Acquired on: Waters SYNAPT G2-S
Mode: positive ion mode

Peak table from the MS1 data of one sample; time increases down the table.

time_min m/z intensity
1.50 225.124 6.3e3
1.50 313.140 5.5e3
1.50 183.066 5.1e3
1.50 309.143 4.9e3
1.50 124.076 4.7e3
1.50 142.087 4.6e3
1.50 199.144 3.7e3
1.50 340.187 3.7e3
1.50 112.076 3.5e3
1.50 159.030 3.3e3
1.50 257.150 3.2e3
1.50 176.071 2.6e3
1.50 167.071 2.3e3
1.50 298.175 1.4e3
1.50 169.134 1.4e3
1.50 138.055 1.3e3
1.50 179.118 1.2e3
1.50 158.061 9.5e2
1.50 341.171 7.1e2
1.52 183.077 5.7e3
1.52 136.076 5.4e3
1.52 170.081 5.0e3
1.52 200.036 3.5e3
1.52 114.066 3.5e3
1.52 327.155 2.8e3
1.52 326.172 2.3e3
1.52 138.092 2.0e3
1.52 224.092 2.0e3
1.52 303.103 1.3e3
1.52 333.149 1.2e3
1.52 330.166 9.9e2
1.52 163.076 9.4e2
1.52 299.109 8.9e2
1.53 167.082 7.3e3
1.53 336.156 6.3e3
1.53 154.087 5.4e3
1.53 121.029 4.5e3
1.53 185.129 4.4e3
1.53 296.161 4.2e3
1.53 248.095 3.2e3
1.53 184.109 2.9e3
1.53 339.069 2.8e3
1.53 207.113 2.7e3
1.53 238.108 2.3e3
1.53 295.166 2.0e3
1.53 165.103 1.9e3
1.53 356.134 1.6e3
1.53 307.128 1.5e3
1.55 151.087 5.4e3
1.55 327.069 5.1e3
1.55 126.055 4.7e3
1.55 291.135 1.3e3
1.55 268.082 1.0e3
1.55 166.051 9.0e2
1.57 197.093 6.7e3
1.57 179.081 4.7e3
1.57 369.081 3.6e3
1.57 154.098 3.4e3
1.57 315.156 3.0e3
1.57 292.166 2.7e3
1.57 292.085 2.1e3
1.57 266.102 1.6e3
1.57 234.078 1.4e3
1.59 224.128 3.9e3
1.59 282.099 2.2e3
1.59 193.134 1.8e3
1.59 151.076 1.5e3
1.59 269.112 1.4e3
1.59 222.113 1.4e3
1.59 335.168 1.4e3
1.59 274.073 1.1e3
1.60 132.102 7.2e3
1.60 269.150 5.7e3
1.60 186.113 3.5e3
1.60 306.145 2.6e3
1.60 208.061 2.6e3
1.60 241.070 2.4e3
1.60 227.091 2.1e3
1.60 223.144 2.0e3
1.60 171.113 2.0e3
1.62 236.092 7.3e3
1.62 286.140 5.9e3
1.62 206.118 5.4e3
1.62 310.176 4.4e3
1.62 237.123 2.9e3
1.62 165.092 2.7e3
1.62 164.037 1.5e3
1.65 313.139 5.4e3
1.65 163.040 4.0e3
1.65 125.096 2.9e3
1.65 277.118 2.1e3
1.65 123.044 1.8e3
1.65 187.109 1.3e3
1.67 156.102 7.4e3
1.67 155.071 4.3e3
1.67 247.108 3.9e3
1.67 357.212 3.3e3
1.67 178.086 3.0e3
1.67 241.155 2.6e3
1.67 250.144 1.7e3
1.67 211.144 1.7e3
1.67 263.102 1.5e3
1.67 218.083 1.0e3
1.68 196.097 4.8e3
1.68 152.071 4.6e3
1.68 127.039 4.3e3
1.68 110.060 3.3e3
1.70 116.052 6.6e3
1.70 231.171 2.6e3
1.70 623.125 2.4e3
1.70 183.113 2.4e3
1.72 316.176 7.4e3
1.72 447.092 6.9e3
1.72 271.060 4.2e3
1.72 401.238 3.8e3
1.73 133.086 5.6e3
1.73 223.097 4.3e3
1.73 241.107 3.2e3
1.73 214.144 2.3e3
1.73 208.061 2.3e3
1.73 212.128 2.0e3
1.75 121.065 2.4e3
1.75 223.108 2.3e3
1.75 273.076 1.5e3
1.75 224.092 1.1e3
1.77 146.060 4.5e3
1.77 202.108 3.3e3
1.77 149.060 1.8e3
1.79 137.060 7.0e3
1.79 153.055 6.1e3
1.79 156.102 5.4e3
1.79 250.111 5.4e3
1.79 283.165 5.0e3
1.79 130.050 4.2e3
1.79 445.264 3.2e3
1.79 107.049 3.0e3
1.79 131.086 2.9e3
1.79 125.096 2.2e3
1.79 128.107 2.0e3
1.79 237.160 1.9e3
1.79 279.093 1.2e3
1.80 236.092 7.5e3
1.80 254.102 5.6e3
1.80 178.087 2.9e3
1.80 205.098 2.6e3
1.80 265.155 2.6e3
1.80 162.092 1.3e3
1.80 207.102 1.0e3
1.80 224.128 9.3e2
1.80 282.134 7.2e2
1.82 134.061 7.1e3
1.82 251.139 5.9e3
1.82 192.103 5.7e3
1.82 180.102 4.7e3
1.82 427.136 3.8e3
1.82 167.107 2.7e3
1.82 242.139 2.4e3
1.82 163.112 2.3e3
1.82 145.102 1.8e3
1.82 152.108 1.5e3
1.82 153.091 1.4e3
1.82 117.071 1.0e3
1.82 173.096 7.5e2
1.84 271.060 5.6e3
1.84 175.148 4.7e3
1.84 264.142 4.5e3
1.84 360.201 2.7e3
1.84 327.140 2.2e3
1.84 119.086 1.8e3
1.84 141.019 1.3e3
1.85 166.123 4.9e3
1.85 195.101 4.6e3
1.85 565.155 4.5e3
1.85 181.086 2.8e3
1.85 163.076 2.3e3
1.85 168.102 2.2e3
1.85 174.056 2.0e3
1.87 209.129 6.4e3
1.87 330.191 3.0e3
1.87 266.139 2.3e3
1.87 135.081 1.9e3
1.87 211.133 8.6e2
1.89 269.150 6.9e3
1.89 166.086 5.7e3
1.89 180.066 5.6e3
1.89 189.127 4.9e3
1.89 177.091 3.4e3
1.89 231.113 3.1e3
1.89 207.138 2.7e3
1.89 201.124 2.4e3
1.92 177.055 5.8e3
1.92 331.132 3.0e3
1.92 143.073 2.4e3
1.92 345.158 1.9e3
1.92 162.022 1.2e3
1.93 162.092 3.5e3
1.93 176.108 3.4e3
1.93 122.060 3.3e3
1.93 128.071 3.1e3
1.93 357.151 3.0e3
1.93 148.076 2.2e3
1.93 132.081 1.8e3
1.93 164.107 1.5e3
1.95 131.086 3.0e3
1.95 550.344 2.7e3
1.95 313.128 2.4e3
1.95 252.122 2.1e3
1.95 191.143 2.0e3
1.95 173.133 1.8e3
1.95 275.105 1.4e3
1.97 520.118 4.0e3
1.97 172.061 2.9e3
1.97 147.045 5.1e2
1.99 179.107 3.7e3
1.99 302.196 2.7e3
1.99 159.092 1.5e3
1.99 135.117 1.3e3
2.00 177.103 1.7e3
2.02 158.081 7.0e3
2.02 303.154 6.2e3
2.02 107.086 2.8e3
2.02 195.076 1.5e3
2.04 371.131 3.5e3
2.04 271.060 1.7e3
2.04 192.066 1.4e3
2.04 206.082 1.4e3
2.04 255.119 7.5e2
2.05 262.110 6.7e2
2.05 253.144 6.6e2
2.07 242.139 6.5e3
2.07 118.066 3.7e3
2.07 137.097 3.3e3
2.07 144.045 3.1e3
2.07 165.091 3.1e3
2.07 264.123 2.6e3
2.07 292.121 2.0e3
2.07 236.091 1.9e3
2.07 224.128 1.6e3
2.07 269.136 9.0e2
2.07 254.101 7.6e2
2.07 179.071 7.2e2
2.09 194.081 5.8e3
2.09 241.105 2.3e3
2.09 123.044 2.1e3
2.09 244.117 1.3e3
2.09 266.102 1.2e3
2.09 107.050 9.4e2
2.09 117.070 8.5e2
2.11 149.096 7.0e3
2.11 209.118 6.5e3
2.11 187.123 6.5e3
2.11 253.155 6.1e3
2.11 274.107 5.4e3
2.11 191.107 5.2e3
2.11 154.123 4.8e3
2.11 249.111 3.6e3
2.11 120.081 3.5e3
2.11 227.128 3.3e3
2.11 353.084 2.9e3
2.11 131.086 2.7e3
2.11 329.155 2.4e3
2.11 240.123 1.3e3
2.11 153.091 7.5e2
2.11 221.118 5.2e2
2.12 343.136 7.4e3
2.12 182.118 6.4e3
2.12 150.092 6.1e3
2.12 331.136 6.0e3
2.12 163.112 4.4e3
2.12 167.106 3.9e3
2.12 156.066 3.4e3
2.12 197.118 2.7e3
2.12 267.121 1.5e3
2.12 190.086 1.1e3
2.12 181.122 1.1e3
2.12 427.194 1.1e3
2.12 189.091 9.8e2
2.12 267.135 8.7e2
2.14 225.160 4.3e3
2.14 168.102 2.8e3
2.14 209.154 2.0e3
2.14 161.096 1.3e3
2.14 233.118 9.1e2
2.16 211.144 4.4e3
2.16 234.149 4.2e3
2.16 279.169 2.5e3
2.16 341.120 1.4e3
2.16 1083.446 1.1e3
2.19 123.117 6.0e3
2.19 184.097 5.8e3
2.19 147.044 4.8e3
2.19 287.091 3.0e3
2.19 147.117 2.0e3
2.19 147.081 1.6e3
2.19 159.117 7.4e2
2.19 181.050 5.3e2
2.20 239.139 7.3e3
2.20 344.207 6.6e3
2.20 245.095 2.5e3
2.20 123.081 2.0e3
2.20 291.101 1.7e3
2.20 205.122 8.8e2
2.22 198.113 6.5e3
2.22 192.102 6.4e3
2.22 155.107 5.8e3
2.22 165.091 4.4e3
2.22 238.144 3.4e3
2.22 134.097 2.5e3
2.22 387.126 2.4e3
2.22 171.102 2.2e3
2.22 189.112 2.1e3
2.22 170.118 1.3e3
2.22 143.107 9.0e2
2.22 265.105 8.3e2
2.22 223.133 8.0e2
2.24 592.297 6.0e3
2.24 133.102 3.7e3
2.24 193.122 2.6e3
2.24 371.131 2.5e3
2.24 684.213 2.2e3
2.24 175.112 1.2e3
2.24 456.162 1.2e3
2.24 207.101 1.2e3
2.24 132.081 7.3e2
2.25 297.167 7.1e3
2.25 373.147 3.7e3
2.25 221.154 2.5e3
2.25 223.095 2.4e3
2.25 175.149 2.4e3
2.25 239.164 1.8e3
2.25 152.108 1.6e3
2.25 105.070 1.6e3
2.25 193.159 1.4e3
2.25 211.096 1.1e3
2.27 109.065 6.6e3
2.27 118.065 1.7e3
2.27 316.122 1.4e3
2.27 153.091 1.3e3
2.27 463.255 1.3e3
2.27 382.170 8.9e2
2.29 173.118 4.0e3
2.29 351.140 3.0e3
2.29 193.086 2.6e3
2.29 151.076 2.3e3
2.29 191.107 1.7e3
2.29 174.092 8.2e2
2.29 280.117 5.9e2
2.31 163.112 5.7e3
2.31 121.102 5.2e3
2.31 269.173 3.7e3
2.31 145.102 3.4e3
2.31 360.148 2.8e3
2.31 135.117 2.2e3
2.31 211.170 1.4e3
2.31 301.120 8.4e2
2.32 149.060 2.1e3
2.32 328.211 1.9e3
2.32 249.111 1.0e3
2.32 167.071 9.9e2
2.32 242.139 7.6e2
2.34 123.044 5.4e3
2.34 326.197 3.8e3
2.34 293.149 1.8e3
2.34 282.132 1.6e3
2.34 251.127 1.3e3
2.34 225.149 7.8e2
2.34 221.117 4.6e2
2.36 211.131 5.6e3
2.36 179.107 2.3e3
2.36 554.222 2.2e3
2.36 163.076 1.1e3
2.36 107.049 1.0e3
2.36 237.111 8.8e2
2.36 225.111 7.7e2
2.36 975.208 7.3e2
2.37 133.102 3.1e3
2.37 197.117 2.6e3
2.37 255.120 1.9e3
2.37 223.132 1.5e3
2.37 153.128 9.8e2
2.37 201.126 7.8e2
2.39 275.100 1.1e3
2.39 328.176 7.3e2
2.39 177.055 7.2e2
2.41 123.117 7.6e3
2.41 208.134 6.1e3
2.41 158.081 5.6e3
2.41 112.076 2.4e3
2.41 207.066 1.6e3
2.41 425.177 1.5e3
2.43 175.149 3.7e3
2.43 223.170 2.6e3
2.43 388.177 1.6e3
2.43 442.172 1.1e3
2.43 177.127 9.5e2
2.47 224.128 6.5e3
2.47 264.121 5.5e3
2.47 426.176 3.7e3
2.47 127.112 2.9e3
2.47 165.091 2.4e3
